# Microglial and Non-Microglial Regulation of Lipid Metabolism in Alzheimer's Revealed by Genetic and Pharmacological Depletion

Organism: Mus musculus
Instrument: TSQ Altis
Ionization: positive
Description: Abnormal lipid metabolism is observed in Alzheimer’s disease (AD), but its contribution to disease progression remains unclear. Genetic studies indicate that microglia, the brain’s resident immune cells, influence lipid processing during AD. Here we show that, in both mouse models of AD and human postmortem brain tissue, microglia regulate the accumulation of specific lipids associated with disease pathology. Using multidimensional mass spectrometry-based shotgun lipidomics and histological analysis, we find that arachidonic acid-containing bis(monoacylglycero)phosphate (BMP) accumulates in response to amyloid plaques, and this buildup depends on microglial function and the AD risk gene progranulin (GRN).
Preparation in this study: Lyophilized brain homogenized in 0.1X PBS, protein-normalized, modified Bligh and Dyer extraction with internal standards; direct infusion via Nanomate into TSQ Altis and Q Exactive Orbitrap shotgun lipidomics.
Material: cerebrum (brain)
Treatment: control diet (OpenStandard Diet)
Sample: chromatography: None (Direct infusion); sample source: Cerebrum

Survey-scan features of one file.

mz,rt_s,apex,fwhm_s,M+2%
469.2,11,5.5e4,4,-
390.4,11,4.0e4,8,-
462.2,11,3.9e4,5,-
598.2,11,3.6e4,5,-
477.0,11,2.3e4,5,-
292.2,11,2.2e4,4,-
552.6,11,1.5e4,5,-
482.7,11,8.9e3,5,-
167.0,12,5.8e5,4,-
325.1,12,3.7e5,4,-
381.1,12,3.2e5,4,25
439.3,12,2.4e5,4,-
335.0,12,2.2e5,5,-
399.4,12,1.9e5,6,-
281.1,12,1.5e5,5,-
293.1,12,1.2e5,4,-
410.2,12,1.0e5,5,-
557.1,12,7.5e4,4,-
166.0,12,7.4e4,4,-
280.1,12,6.7e4,4,-
328.2,12,6.3e4,4,-
443.2,12,6.1e4,4,-
486.2,12,5.4e4,5,-
487.1,12,4.9e4,4,-
506.3,12,4.3e4,4,-
533.2,12,4.1e4,5,-
557.7,12,2.5e4,5,-
455.6,12,1.2e4,7,-
489.7,12,1.1e4,4,-
221.0,13,1.8e5,4,-
546.2,13,8.8e4,5,-
396.2,13,7.5e4,5,-
492.4,13,7.3e4,3,-
545.4,13,6.6e4,6,-
593.3,13,6.5e4,5,-
258.1,13,5.5e4,4,-
553.5,13,5.4e4,8,-
493.2,13,5.4e4,4,-
463.2,13,5.3e4,6,-
462.6,13,4.3e4,5,-
395.8,13,3.5e4,9,-
464.3,13,3.5e4,9,-
384.7,13,2.9e4,5,-
555.0,13,2.8e4,9,-
445.7,13,2.3e4,5,-
239.0,14,5.1e5,4,-
338.0,14,3.0e5,4,-
295.0,14,2.5e5,4,-
251.1,14,2.2e5,4,-
184.0,14,1.8e5,5,-
528.2,14,1.5e5,4,-
297.1,14,1.5e5,4,-
419.2,14,8.9e4,5,-
250.0,14,8.7e4,5,-
391.8,14,7.5e4,5,-
298.1,14,7.5e4,4,-
451.2,14,7.3e4,5,-
234.0,14,6.7e4,4,-
584.1,14,6.7e4,5,-
418.2,14,4.2e4,4,-
427.0,14,3.0e4,6,-
550.4,14,2.9e4,11,-
483.8,14,2.6e4,9,-
229.1,14,1.5e6,4,-
321.1,14,6.9e5,4,-
286.2,14,3.6e5,4,-
317.1,14,3.4e5,4,-
287.1,14,1.4e5,4,-
319.1,14,1.3e5,4,-
320.1,14,1.1e5,4,-
316.2,14,9.7e4,4,-
409.2,14,7.4e4,6,-
282.1,14,6.2e4,6,-
500.2,14,5.8e4,5,-
466.2,14,4.3e4,6,-
411.4,14,2.5e4,5,-
561.8,14,2.0e4,11,-
516.0,14,1.9e4,7,-
516.8,14,1.8e4,10,-
490.6,14,1.1e4,9,-
404.3,15,4.3e5,3,-
263.1,15,3.1e5,4,-
405.2,15,2.4e5,5,-
269.1,15,1.4e5,5,-
554.2,15,1.0e5,5,-
323.1,15,1.0e5,4,-
497.3,15,9.7e4,4,-
437.2,15,8.0e4,5,-
442.2,15,7.1e4,6,-
436.3,15,6.8e4,5,-
465.2,15,5.8e4,7,-
433.2,15,5.8e4,4,-
270.1,15,5.5e4,12,-
597.2,15,4.6e4,5,-
599.5,15,2.7e4,5,-
555.7,15,1.5e4,3,-
174.0,16,4.7e5,4,-
537.2,16,2.9e5,4,15
421.2,16,2.8e5,4,-
299.1,16,1.6e5,4,-
